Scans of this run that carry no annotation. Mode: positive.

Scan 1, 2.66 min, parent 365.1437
89.0255, 740; 224.0953, 796; 243.7746, 500; 249.0735, 703; 275.0938, 999; 284.1193, 574; 286.8095, 241; 301.7666, 740; 341.1625, 629; 341.4015, 426; 349.0861, 703; 363.2501, 740

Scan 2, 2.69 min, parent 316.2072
105.0333, 371; 135.0732, 256; 149.0629, 999; 150.0660, 239; 151.1554, 124; 163.0072, 305; 185.0785, 272; 194.0608, 198; 197.0780, 256; 209.0742, 371; 223.0568, 305; 237.0443, 314; 247.1236, 124; 274.7606, 149; 275.8405, 264; 281.1028, 396; 296.2807, 116; 316.2115, 248

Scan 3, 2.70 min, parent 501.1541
121.9108, 52; 155.0340, 348; 175.0428, 330; 197.1226, 313; 213.8875, 321; 241.1373, 339; 283.0201, 321; 319.1345, 365; 322.3711, 182; 327.7789, 391; 337.1053, 382; 339.1528, 313; 340.0973, 382; 377.0733, 261; 406.0833, 313; 484.2154, 269; 498.2251, 261; 499.1941, 261; 501.1529, 999

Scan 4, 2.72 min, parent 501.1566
96.9757, 292; 177.0074, 205; 179.0443, 270; 253.0661, 200; 267.1143, 184; 271.1893, 81; 283.1473, 221; 297.1446, 200; 315.0975, 140; 327.0226, 173; 339.1766, 130; 342.1006, 189; 351.1084, 243; 373.8800, 86; 374.1032, 76; 392.8569, 254; 398.9874, 184; 407.1629, 216; 409.1815, 232; 427.0880, 238; 469.1112, 248; 498.3584, 162; 499.1318, 70; 501.1617, 999

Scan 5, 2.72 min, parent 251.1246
113.9557, 48; 142.0377, 376; 147.9692, 312; 165.1206, 264; 170.1299, 352; 173.0629, 328; 174.0593, 328; 207.1361, 152; 211.9330, 272; 214.0912, 184; 227.9673, 352; 229.9973, 272; 232.0817, 328; 233.1107, 328; 236.1717, 400; 238.8833, 328; 243.0697, 416; 249.1175, 320; 249.1426, 240; 251.1240, 999

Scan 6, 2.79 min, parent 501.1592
103.0337, 127; 110.1508, 93; 120.9567, 58; 138.0642, 117; 149.0534, 88; 188.0935, 117; 197.0500, 80; 219.0559, 41; 223.0983, 80; 245.0504, 129; 249.2180, 32; 265.8601, 107; 271.0910, 122; 284.1462, 112; 297.0588, 102; 299.1550, 68; 330.8236, 49; 333.2863, 90; 337.0758, 29; 339.2206, 97; 343.1007, 83; 350.9778, 68; 353.1289, 105; 367.1755, 85; 375.0778, 105; 383.0253, 71; 391.0522, 102; 452.0476, 68; 455.1674, 54; 457.1356, 41; 457.9743, 95; 459.2146, 54; 496.8178, 97; 499.1229, 61; 499.1852, 49; 501.1535, 999

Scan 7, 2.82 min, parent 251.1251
95.0528, 248; 115.9616, 322; 133.0957, 314; 203.0459, 438; 206.0862, 330; 233.0834, 429; 233.2354, 107; 249.1018, 363; 249.1615, 363; 251.1284, 999

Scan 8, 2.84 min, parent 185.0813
97.9690, 328; 109.8627, 363; 111.1138, 363; 113.9663, 286; 118.0456, 321; 123.0871, 245; 125.0602, 259; 125.9878, 349; 126.0772, 314; 127.0422, 335; 129.1349, 321; 137.0558, 433; 138.0268, 328; 138.9778, 265; 140.9699, 307; 141.9576, 286; 142.0424, 370; 142.9667, 328; 144.0730, 377; 146.0387, 280; 149.0947, 238; 150.0952, 147; 151.0746, 217; 152.0719, 161; 153.0550, 692; 154.0630, 643; 159.9748, 280; 163.1164, 328; 167.0597, 175; 167.1523, 196; 168.9274, 203; 170.0598, 559; 172.0851, 328; 183.0724, 286; 183.0956, 824; 185.0785, 999

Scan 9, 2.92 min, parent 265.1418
98.9060, 440; 116.0581, 480; 124.9734, 306; 145.1021, 519; 161.1145, 506; 189.1185, 639; 194.1079, 586; 195.0741, 693; 197.0108, 559; 197.1030, 493; 199.0414, 559; 219.1001, 799; 223.1340, 613; 249.1132, 586; 250.1143, 626; 259.0631, 706; 263.1379, 293; 265.1442, 999

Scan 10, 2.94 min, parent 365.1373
152.0425, 169; 167.0674, 158; 185.0731, 72; 201.1163, 145; 264.7547, 114; 265.9478, 165; 272.0620, 100; 297.1378, 134; 299.1758, 38; 303.0993, 158; 309.3441, 141; 311.1636, 145; 311.8591, 131; 317.0792, 41; 319.1006, 200; 335.1712, 110; 363.2199, 124; 365.1356, 999

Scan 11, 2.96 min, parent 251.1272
131.9685, 74; 135.0732, 116; 137.0582, 64; 138.1836, 85; 143.0453, 25; 144.9680, 81; 159.9243, 95; 160.9908, 75; 164.8548, 66; 167.0701, 56; 176.0265, 89; 178.9938, 54; 187.0850, 85; 190.0229, 54; 195.0519, 39; 196.8071, 91; 209.0685, 91; 212.0432, 89; 213.0559, 81; 217.8264, 60; 219.0325, 35; 219.0767, 54; 222.0770, 75; 222.9171, 68; 225.1574, 60; 229.0293, 62; 229.0782, 97; 234.0843, 48; 247.0549, 62; 249.0266, 75; 249.1083, 81; 249.1836, 72; 251.1282, 999

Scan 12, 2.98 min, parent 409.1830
125.1003, 333; 149.0073, 174; 151.0136, 303; 152.0818, 484; 177.0075, 356; 178.9991, 356; 185.0488, 318; 193.0861, 295; 209.1146, 310; 216.9813, 318; 223.2560, 295; 239.1327, 129; 241.1282, 288; 253.0346, 303; 261.1433, 227; 267.0917, 363; 273.9596, 136; 279.1262, 257; 281.1382, 303; 295.2403, 386; 295.2676, 356; 298.1028, 288; 306.1320, 379; 312.1194, 545; 317.2849, 325; 327.1380, 363; 364.8302, 235; 366.0858, 235; 374.1651, 394; 376.9769, 257; 391.1863, 295; 401.0178, 242; 407.2034, 235; 409.1850, 999

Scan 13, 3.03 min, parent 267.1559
111.0508, 255; 115.0570, 209; 127.0691, 134; 128.0649, 205; 141.0691, 171; 147.1109, 159; 161.1851, 121; 162.0961, 188; 187.1229, 142; 191.1047, 205; 195.1434, 142; 202.0289, 117; 203.1422, 142; 205.0843, 184; 205.1670, 125; 206.1146, 113; 207.0933, 280; 210.0392, 184; 215.0707, 142; 217.0807, 146; 222.0796, 113; 227.9522, 180; 232.1301, 134; 236.0736, 171; 237.1084, 142; 242.2511, 159; 244.2937, 230; 247.0264, 134; 247.0639, 196; 249.1090, 259; 249.1707, 284; 250.1173, 188; 250.2024, 117; 265.1039, 309; 265.1407, 222; 267.1535, 999

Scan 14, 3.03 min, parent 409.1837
139.0411, 330; 170.0545, 363; 181.0498, 248; 207.1503, 339; 223.0880, 371; 240.0504, 371; 278.1702, 388; 284.1326, 446; 299.1961, 429; 323.2076, 322; 329.1964, 388; 341.1145, 363; 357.0667, 479; 364.0432, 339; 370.2058, 223; 370.9760, 305; 384.3545, 314; 392.2100, 355; 406.9017, 190; 407.1627, 140; 409.1826, 999

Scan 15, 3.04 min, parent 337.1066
131.0052, 108; 139.0106, 80; 191.1630, 66; 209.9671, 157; 213.1312, 68; 223.1309, 111; 241.7742, 106; 247.0984, 83; 253.0754, 103; 258.0357, 117; 261.0626, 111; 263.0957, 66; 267.1174, 117; 269.0041, 68; 271.0876, 74; 277.2005, 86; 278.2154, 103; 292.8508, 108; 298.0783, 117; 303.1614, 111; 305.0774, 140; 313.0656, 88; 314.0453, 106; 316.0519, 91; 317.3270, 31; 319.0205, 83; 319.2160, 126; 335.2002, 157; 337.1064, 999

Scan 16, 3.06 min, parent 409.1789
127.0759, 251; 135.8607, 181; 137.0511, 301; 184.0725, 186; 190.7780, 341; 207.0300, 156; 208.8928, 115; 233.1106, 181; 237.1054, 156; 250.0638, 146; 251.1540, 221; 264.0393, 221; 267.1695, 231; 278.1624, 181; 308.1164, 201; 310.1390, 226; 324.2426, 216; 356.2361, 125; 372.0963, 216; 379.0894, 286; 381.3248, 110; 389.9783, 151; 390.1002, 216; 407.1066, 141; 409.1813, 999

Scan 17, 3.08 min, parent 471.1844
123.0473, 246; 140.0662, 167; 149.0242, 153; 181.0498, 172; 185.0567, 260; 186.0463, 153; 211.8054, 186; 214.1086, 186; 219.0768, 181; 220.0614, 246; 234.0901, 93; 236.1501, 232; 243.0953, 190; 249.7838, 135; 265.1335, 116; 281.1279, 186; 283.1605, 177; 285.1165, 158; 285.1837, 130; 305.1122, 102; 307.9591, 125; 309.0464, 149; 325.1822, 223; 346.8139, 139; 347.8636, 116; 348.2424, 102; 349.3650, 56; 349.7371, 102; 352.7361, 56; 418.3430, 84; 442.1743, 163; 454.1444, 139; 466.0596, 205; 469.1757, 283; 469.2140, 190; 471.1810, 999

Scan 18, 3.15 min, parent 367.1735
123.0496, 99; 145.1021, 145; 150.0684, 97; 165.0847, 99; 169.0516, 102; 185.8537, 153; 193.0500, 94; 195.1046, 142; 208.1427, 142; 219.1620, 43; 223.0953, 150; 234.1237, 48; 235.1237, 110; 236.9461, 97; 241.0353, 59; 243.1039, 110; 255.1060, 75; 306.1214, 110; 314.1620, 105; 326.6808, 30; 363.1022, 70; 364.8946, 67; 365.1361, 999; 365.2021, 107

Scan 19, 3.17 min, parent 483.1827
110.0422, 181; 137.0581, 113; 151.0403, 141; 153.1242, 165; 154.1875, 150; 181.0526, 150; 185.0378, 150; 198.0318, 138; 207.1074, 135; 221.0783, 129; 222.0708, 120; 225.0945, 107; 230.0183, 138; 239.1232, 132; 253.1325, 107; 257.0999, 126; 258.1317, 116; 259.1335, 110; 268.1562, 110; 270.1218, 138; 279.1193, 144; 286.7084, 181; 287.2107, 120; 297.1170, 141; 297.1445, 138; 309.1094, 110; 312.1718, 116; 315.1167, 224; 333.1626, 153; 343.1026, 144; 379.0856, 138; 385.1159, 110; 408.0348, 113; 455.9915, 129; 461.1016, 181; 483.1829, 999

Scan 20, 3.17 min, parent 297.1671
107.0418, 535; 115.0546, 563; 119.0532, 577; 135.1355, 901; 136.1160, 662; 139.0130, 718; 154.0763, 521; 161.0917, 535; 165.0745, 676; 169.0438, 605; 181.9642, 507; 183.1017, 605; 185.0920, 620; 185.1163, 521; 188.0853, 620; 197.0779, 591; 201.0457, 732; 203.0770, 507; 205.0730, 535; 211.0677, 521; 215.0766, 802; 216.1211, 732; 225.0855, 563; 235.0779, 605; 239.2340, 634; 245.0752, 605; 245.1179, 830; 257.2444, 563; 277.0515, 535; 277.1093, 999; 281.0812, 732; 281.1380, 535; 285.1871, 535; 295.1159, 591; 295.1591, 535; 295.1924, 620

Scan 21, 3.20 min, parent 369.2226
137.0582, 547; 139.0060, 321; 149.1021, 523; 161.0615, 559; 176.0502, 416; 199.1089, 404; 201.0486, 381; 205.1216, 416; 211.0415, 511; 226.0841, 143; 235.1177, 416; 259.8840, 321; 267.0493, 155; 267.2705, 333; 287.1637, 345; 298.0648, 321; 299.0312, 381; 299.1723, 559; 310.1357, 404; 312.0560, 619; 313.0518, 214; 317.0544, 464; 327.0551, 690; 332.1029, 107; 335.1457, 464; 337.1198, 369; 351.1458, 476; 351.2278, 357; 357.3191, 202; 367.1451, 631; 367.1756, 999; 367.2049, 416; 367.2328, 321

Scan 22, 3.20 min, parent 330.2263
94.1102, 275; 99.0427, 280; 102.0924, 263; 114.0152, 181; 123.1247, 240; 125.9343, 210; 131.0509, 298; 137.0640, 181; 139.9368, 251; 147.0459, 286; 150.0563, 234; 151.0735, 205; 161.0615, 263; 163.1165, 240; 164.0839, 263; 165.1308, 216; 167.0315, 222; 169.0827, 216; 189.1213, 146; 202.0687, 292; 210.1231, 187; 211.0762, 216; 219.0884, 210; 233.1868, 269; 248.0820, 199; 253.0661, 152; 276.8794, 175; 285.1167, 210; 287.1232, 164; 295.1342, 222; 310.0902, 304; 312.1052, 199; 313.2209, 152; 320.0917, 304; 328.0890, 164; 330.2228, 999

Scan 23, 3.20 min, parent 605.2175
124.8800, 177; 153.1144, 201; 175.1745, 205; 249.1427, 244; 263.1249, 234; 267.1469, 220; 277.1146, 229; 294.1195, 229; 295.1581, 158; 298.0064, 167; 307.1078, 177; 307.1605, 196; 309.0851, 177; 324.1533, 177; 325.2005, 210; 326.1954, 239; 331.9215, 167; 333.1737, 177; 351.1756, 158; 359.2027, 210; 365.1349, 201; 377.2281, 249; 389.1615, 158; 396.1223, 163; 409.0851, 172; 417.1108, 186; 441.1541, 177; 455.2398, 210; 457.1528, 205; 523.1365, 191; 525.3331, 191; 563.1368, 177; 579.2045, 220; 597.2237, 215; 603.2028, 999; 605.2191, 636

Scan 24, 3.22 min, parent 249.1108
84.0802, 262; 95.0490, 254; 103.9044, 396; 109.9860, 333; 116.1161, 71; 117.0703, 285; 121.0969, 285; 128.0584, 309; 130.0639, 238; 135.0524, 325; 139.0765, 341; 142.0876, 309; 145.0639, 349; 146.9952, 476; 157.0579, 333; 165.8965, 317; 167.1102, 293; 170.0729, 278; 195.1020, 436; 197.1423, 349; 198.0740, 341; 201.0854, 246; 206.0549, 539; 208.0912, 349; 211.0561, 262; 215.1119, 309; 216.0646, 428; 219.1032, 262; 227.0909, 357; 229.1169, 396; 231.1018, 357; 249.1128, 999

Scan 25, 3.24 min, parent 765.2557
134.0457, 257; 147.0748, 203; 189.0912, 180; 191.1027, 162; 196.9969, 185; 229.0806, 158; 235.0902, 122; 267.3096, 180; 270.0631, 126; 281.1214, 122; 290.1021, 166; 314.0844, 153; 349.0826, 211; 358.2188, 198; 369.1844, 158; 383.1748, 153; 422.2564, 162; 432.1747, 162; 439.1747, 99; 441.1331, 130; 450.2003, 140; 475.2354, 135; 479.1745, 166; 489.1815, 203; 506.1286, 130; 509.2049, 117; 515.1913, 144; 587.1880, 166; 601.1846, 135; 603.1893, 310; 609.1065, 185; 609.1605, 153; 719.2202, 158; 721.9985, 180; 763.2922, 99; 765.2592, 999

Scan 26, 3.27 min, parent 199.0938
125.0202, 856; 135.0801, 551; 142.0567, 979; 153.0529, 408; 155.0635, 999; 155.1133, 694; 158.9617, 754; 161.1372, 591; 163.1114, 632; 197.0751, 694

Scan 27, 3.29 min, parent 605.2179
151.0429, 102; 166.9081, 108; 173.0185, 100; 204.0796, 125; 209.0771, 108; 223.0895, 85; 243.0202, 115; 265.1374, 90; 266.1297, 87; 267.1498, 123; 268.1172, 105; 276.0488, 102; 293.1237, 77; 295.1513, 82; 300.1543, 125; 303.0890, 95; 320.1559, 87; 323.1774, 90; 324.1354, 97; 349.1719, 87; 365.1341, 228; 365.1859, 105; 366.0628, 85; 402.1026, 87; 419.1172, 138; 421.4675, 87; 429.1307, 82; 460.1579, 97; 462.1881, 125; 544.0638, 92; 570.0014, 79; 576.1669, 113; 602.2295, 97; 602.6985, 108; 603.2031, 489; 605.2194, 999

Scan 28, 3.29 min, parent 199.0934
101.1234, 326; 122.9459, 252; 125.0892, 355; 135.0801, 185; 140.0452, 363; 153.0898, 303; 165.0567, 333; 166.9980, 363; 169.1241, 259; 176.9810, 141; 179.1029, 259; 180.9670, 229; 182.0879, 244; 182.1309, 377; 197.0877, 466; 197.1143, 326; 199.0928, 999

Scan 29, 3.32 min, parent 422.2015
92.9515, 300; 133.0659, 272; 160.0628, 259; 167.0727, 259; 168.0801, 210; 170.0729, 412; 189.0830, 328; 206.0891, 217; 207.0245, 489; 207.0904, 251; 236.1137, 210; 247.0173, 293; 248.0915, 259; 249.1082, 203; 265.0885, 280; 266.1135, 217; 274.0980, 265; 290.1620, 999; 291.1614, 210; 315.1401, 245; 325.1001, 217; 327.0696, 280; 331.1194, 238; 355.1673, 265; 378.1488, 349; 384.1404, 307; 384.2263, 251; 387.1774, 259; 387.2284, 251; 396.1066, 210; 402.1625, 335; 407.1311, 217; 415.1215, 259; 419.3741, 245; 420.2509, 230; 422.1958, 377

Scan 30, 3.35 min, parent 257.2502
129.0943, 384; 137.0583, 384; 140.9961, 366; 159.9546, 321; 160.0830, 357; 180.0846, 348; 184.0674, 348; 197.1162, 410; 208.0856, 508; 225.0411, 482; 232.0820, 401; 237.1088, 384; 237.2130, 277; 239.1513, 170; 240.1557, 508; 255.1190, 535; 255.1572, 999; 255.2717, 366

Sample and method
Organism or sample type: Homo sapiens
MS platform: maXis
Preparation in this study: Moist swabs (50% ethanol), extracted in ethanol-water (1:1); reverse-phase C18 LC, ESI positive, Bruker maXis Impact MS/MS.
Material: skin swab
Data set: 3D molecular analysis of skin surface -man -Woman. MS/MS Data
